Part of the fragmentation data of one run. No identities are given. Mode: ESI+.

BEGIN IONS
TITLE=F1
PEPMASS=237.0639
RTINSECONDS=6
54.9896 4
56.9671 3
71.9526 3
98.9760 100
99.0084 3
116.9688 10
116.9868 7
134.9787 3
158.9963 47
159.0312 27
177.0061 16
177.0405 9
195.0366 10
219.0169 8
219.0555 13
219.0896 3
237.0637 4
END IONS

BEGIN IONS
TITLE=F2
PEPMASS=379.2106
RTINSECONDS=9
98.9745 4
149.0226 12
154.9305 6
172.9449 13
196.9429 7
198.9605 2
212.9438 4
214.9534 100
214.9907 5
216.9622 2
230.8996 3
230.9480 3
232.9625 17
256.9629 27
256.9998 7
258.9433 7
258.9611 23
274.8928 3
274.9724 10
275.0106 17
276.9530 7
276.9724 6
293.0264 4
318.9716 3
318.9963 10
319.0186 3
319.1516 4
334.9582 2
336.9891 4
337.0329 2
END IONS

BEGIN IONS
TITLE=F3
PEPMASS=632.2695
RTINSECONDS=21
273.1068 5
299.0846 9
299.1214 5
300.1240 4
315.1153 10
425.1091 16
446.1787 5
514.1850 3
572.1920 3
614.2056 8
615.2085 100
END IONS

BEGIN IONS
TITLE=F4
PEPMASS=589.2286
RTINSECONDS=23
96.9216 3
120.9665 2
162.0550 1
186.9947 2
202.9698 4
241.0898 1
243.1121 2
244.9538 4
255.1129 3
260.9263 21
268.9992 5
284.9706 12
285.1234 2
287.1037 5
288.1107 1
289.1176 2
301.1188 7
343.0057 2
343.0333 1
408.1470 4
408.9582 4
410.1686 1
424.9342 20
425.0809 2
436.1514 3
448.9813 6
453.1947 2
454.1537 3
484.9986 2
490.9620 3
506.9377 18
527.2249 5
528.9920 2
571.2208 15
587.3442 1
589.2267 100
END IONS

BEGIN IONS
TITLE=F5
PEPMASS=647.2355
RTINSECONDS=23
205.0950 4
233.0933 3
244.9540 5
260.9266 9
284.9742 3
299.1361 6
300.9434 4
314.1288 3
315.0989 7
315.1270 6
318.9989 4
333.1092 7
384.9216 4
400.8862 6
401.0298 4
401.1329 4
424.9469 4
442.1543 5
447.1788 5
464.9484 4
482.8901 7
482.9113 7
483.0221 5
506.9105 4
529.2094 6
530.2087 4
564.9399 5
565.0554 4
587.0831 5
587.2003 7
587.2294 7
629.1302 4
629.2301 47
629.2795 4
630.2165 7
647.2387 100
END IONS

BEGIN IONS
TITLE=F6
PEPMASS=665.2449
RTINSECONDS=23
188.0704 8
205.0954 3
215.0818 2
229.0975 2
233.0900 10
268.9974 3
291.0938 3
299.1453 2
315.0992 26
315.1333 42
333.1063 32
360.9550 3
399.1112 2
425.1352 2
433.0052 2
443.1429 11
461.1522 4
467.2063 3
483.1896 2
493.1869 3
500.9140 2
500.9769 3
511.1966 17
528.1997 12
529.2051 48
530.2206 2
547.2164 6
569.2029 3
582.9698 3
587.2114 16
604.9565 2
605.2346 22
629.2211 18
647.2330 29
648.2295 3
665.2435 100
END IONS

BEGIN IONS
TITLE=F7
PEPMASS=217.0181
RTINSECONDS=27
77.0458 1
98.9716 2
98.9786 1
111.0433 3
116.9864 1
128.0583 5
129.0717 2
135.0019 9
155.0733 5
199.1186 13
200.0717 3
200.0867 4
217.0192 100
END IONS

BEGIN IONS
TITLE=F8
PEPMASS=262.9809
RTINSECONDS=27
104.9939 51
136.9791 15
143.0199 17
143.0533 40
180.9694 15
181.0283 15
203.0838 12
220.9658 6
262.9813 100
END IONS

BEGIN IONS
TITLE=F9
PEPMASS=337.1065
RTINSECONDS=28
137.0810 6
236.1063 18
258.9690 4
277.0717 4
279.0981 9
320.2154 5
337.1073 100
END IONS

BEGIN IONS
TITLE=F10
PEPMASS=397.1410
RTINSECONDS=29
59.0673 51
149.0267 24
150.0268 98
216.9475 59
238.8892 21
276.9554 66
323.0997 24
337.0831 73
355.1029 100
END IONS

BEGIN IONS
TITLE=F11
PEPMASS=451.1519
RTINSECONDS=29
99.0875 3
165.0361 1
175.0140 6
275.0638 18
331.1336 12
387.1829 2
391.1866 2
395.1022 5
397.3180 5
434.1674 16
451.1497 100
END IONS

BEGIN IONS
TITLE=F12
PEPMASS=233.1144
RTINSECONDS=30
77.0373 1
79.0527 2
105.0714 12
133.0667 29
142.0738 4
187.0718 2
187.1307 6
233.1150 100
END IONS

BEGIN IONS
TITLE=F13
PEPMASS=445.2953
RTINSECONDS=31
59.0637 80
59.0859 6
171.1151 5
195.0373 5
225.1675 6
253.1930 18
271.2024 38
280.0880 3
324.9605 13
325.1718 25
357.1709 4
363.0751 14
410.1251 15
427.2117 12
427.2796 12
428.1275 8
445.2930 100
END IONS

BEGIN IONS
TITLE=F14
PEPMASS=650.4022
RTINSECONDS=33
119.0855 14
135.0813 4
203.1407 2
219.1737 97
236.1286 2
236.1619 2
281.1402 5
415.2104 56
432.2373 16
437.2010 3
650.4037 100
END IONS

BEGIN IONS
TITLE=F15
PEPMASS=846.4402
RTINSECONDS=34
119.0853 13
135.0798 4
281.1381 9
295.1167 2
397.1999 3
415.2104 100
432.2373 42
846.4408 15
END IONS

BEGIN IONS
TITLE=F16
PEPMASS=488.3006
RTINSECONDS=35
74.0981 30
119.0871 12
415.2124 16
470.2276 4
488.2991 100
END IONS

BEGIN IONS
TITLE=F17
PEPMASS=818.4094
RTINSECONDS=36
119.0864 10
135.0806 3
147.0702 2
267.1172 3
281.1349 5
387.1840 30
387.2057 3
397.1966 6
404.2068 13
415.2114 100
417.2216 2
432.2364 52
437.1887 4
438.1944 2
453.1709 2
END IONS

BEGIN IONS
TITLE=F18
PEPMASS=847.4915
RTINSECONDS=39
119.0858 16
120.0890 6
135.0804 6
281.1384 12
282.1416 6
295.1174 3
397.1997 3
398.2036 2
415.2099 100
416.2144 97
432.2366 43
433.2411 42
END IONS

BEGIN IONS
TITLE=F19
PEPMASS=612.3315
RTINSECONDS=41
91.0553 6
181.1018 4
198.1277 100
552.1342 3
612.3290 38
END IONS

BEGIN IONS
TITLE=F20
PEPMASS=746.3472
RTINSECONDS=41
119.0857 12
135.0800 4
281.1386 6
415.2097 100
432.2375 44
746.3500 3
END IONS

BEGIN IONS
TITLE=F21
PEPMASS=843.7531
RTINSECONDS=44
119.0848 22
120.0939 5
369.1880 6
375.2983 6
393.2930 4
394.2928 8
412.2218 2
415.2101 97
415.2547 4
416.2166 100
427.2758 4
427.3050 4
428.2011 8
428.2547 30
428.3002 29
428.3362 20
429.2115 6
429.2397 15
429.2669 10
429.2764 27
429.3023 55
429.3452 15
432.2384 40
432.2628 6
433.2403 30
437.1871 14
437.1991 2
438.1905 6
453.1638 60
473.2605 4
783.3952 3
826.4017 8
END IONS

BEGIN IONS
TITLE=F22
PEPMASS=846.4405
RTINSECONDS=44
119.0859 12
135.0806 5
281.1386 11
295.1177 3
397.2012 3
415.2106 100
432.2371 39
846.4398 11
END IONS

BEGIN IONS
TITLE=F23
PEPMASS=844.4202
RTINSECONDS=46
119.0856 10
135.0811 3
263.1280 5
279.1231 14
281.1382 5
395.1860 3
413.1960 38
415.2120 100
430.2211 14
432.2368 43
844.4294 21
END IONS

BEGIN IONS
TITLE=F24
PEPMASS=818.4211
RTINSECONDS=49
119.0854 7
281.1390 3
331.1312 12
387.1936 100
404.2203 23
415.2114 60
432.2365 21
801.3989 4
818.4220 27
END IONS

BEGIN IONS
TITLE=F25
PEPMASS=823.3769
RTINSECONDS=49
409.1761 14
437.1921 100
823.3806 38
END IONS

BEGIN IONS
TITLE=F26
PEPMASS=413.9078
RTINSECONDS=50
57.0355 6
69.0390 5
119.0861 71
129.0541 9
133.0641 67
135.0795 24
151.0764 3
199.1087 7
247.1338 4
263.1255 16
263.1354 30
279.1189 21
279.1351 10
397.1995 100
397.2225 15
END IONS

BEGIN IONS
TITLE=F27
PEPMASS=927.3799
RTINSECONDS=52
379.1111 4
437.1891 5
438.1971 2
453.1570 21
457.1683 8
471.1677 2
511.2166 2
512.2484 2
513.1796 100
513.2388 4
515.1848 4
865.3265 3
867.3604 49
927.3865 62
END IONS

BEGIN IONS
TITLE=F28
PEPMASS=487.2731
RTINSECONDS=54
59.0635 18
119.0312 3
133.0629 11
487.2775 100
END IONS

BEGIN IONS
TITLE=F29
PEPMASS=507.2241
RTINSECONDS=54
102.1291 6
111.0894 6
119.0843 4
331.1338 7
387.1983 8
395.0834 8
395.1112 28
451.1613 100
451.1811 30
489.1935 4
END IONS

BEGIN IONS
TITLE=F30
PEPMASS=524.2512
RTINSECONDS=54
175.0166 2
275.0643 3
321.0311 3
331.1277 13
369.1798 2
377.0886 8
387.1924 9
395.1007 21
433.1555 7
451.1619 100
507.2228 5
524.2529 6
END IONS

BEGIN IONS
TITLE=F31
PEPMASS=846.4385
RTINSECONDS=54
119.0855 10
135.0803 3
281.1377 8
397.1991 2
415.2111 100
432.2383 30
846.4437 9
END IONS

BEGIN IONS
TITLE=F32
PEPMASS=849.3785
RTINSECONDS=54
415.1973 3
415.2171 6
416.2166 9
417.2166 7
418.2194 7
433.2366 6
434.2453 3
435.1801 58
437.1912 100
849.3810 37
END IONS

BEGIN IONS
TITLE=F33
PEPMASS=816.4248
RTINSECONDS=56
119.0853 12
133.0648 8
135.0792 3
251.1273 39
261.1097 3
263.1266 3
281.1372 8
385.2005 29
397.1986 4
401.1945 3
402.1986 3
402.2258 18
415.2104 100
432.2368 37
437.1922 4
438.1971 4
439.2450 8
457.2590 9
474.2831 9
816.4281 18
END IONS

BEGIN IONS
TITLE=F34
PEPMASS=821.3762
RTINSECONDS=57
407.1825 75
437.1923 100
821.3859 29
END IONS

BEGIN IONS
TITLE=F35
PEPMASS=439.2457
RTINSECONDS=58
83.0490 3
88.1130 4
89.1176 2
111.0471 6
113.0598 7
117.0742 2
119.0856 100
133.0651 20
135.0797 9
214.9534 16
232.9660 5
256.9627 20
258.9438 5
261.1118 45
263.1271 6
272.8998 3
274.9727 11
287.1515 3
305.1119 3
305.1812 8
318.9675 3
335.0112 3
336.9708 5
385.3213 3
403.3137 2
403.3283 4
421.2195 6
421.2355 6
421.3247 3
439.2402 62
END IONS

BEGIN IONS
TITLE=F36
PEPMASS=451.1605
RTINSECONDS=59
81.0363 1
107.0912 2
119.0853 22
120.0912 7
133.0983 2
135.0767 5
165.0316 2
175.0172 9
231.0793 4
275.0688 6
313.1151 9
321.0273 5
331.1062 1
331.1310 52
339.0434 11
369.1874 4
377.0779 3
377.0952 11
377.1879 2
387.1905 16
395.1031 53
433.1553 20
433.3300 3
434.1790 65
451.1601 100
END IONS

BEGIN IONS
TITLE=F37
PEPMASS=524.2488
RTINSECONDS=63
313.1065 5
331.1277 23
377.0911 14
383.2644 13
395.0974 42
451.1591 100
507.2238 6
END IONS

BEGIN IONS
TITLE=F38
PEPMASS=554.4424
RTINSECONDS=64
157.1204 2
195.0426 6
277.2147 2
313.1212 3
345.2781 2
355.0656 2
355.2615 3
357.2748 4
369.0471 3
373.2696 3
389.3452 6
391.2779 5
405.3023 2
425.1130 45
465.3741 7
481.1736 100
483.3773 7
501.3901 22
519.3994 40
537.2333 4
537.2534 2
537.4130 33
554.4479 6
END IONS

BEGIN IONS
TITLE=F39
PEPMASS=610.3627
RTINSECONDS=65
116.9723 1
125.0001 2
184.0719 38
195.0428 3
355.0635 5
400.9803 2
415.2153 3
432.2387 2
438.1876 1
506.2492 2
548.3265 2
550.3404 4
593.4501 3
610.3669 100
END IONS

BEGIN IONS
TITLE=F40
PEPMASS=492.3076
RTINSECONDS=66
88.1106 3
104.1083 10
184.0728 18
251.0505 30
307.1089 46
322.2732 8
363.1685 63
372.2108 14
419.2313 42
475.2944 69
492.3068 100
END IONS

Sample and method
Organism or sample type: Homo sapiens
Material: plasma
Time: visit 3
Clinical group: metabolic syndrome
Study: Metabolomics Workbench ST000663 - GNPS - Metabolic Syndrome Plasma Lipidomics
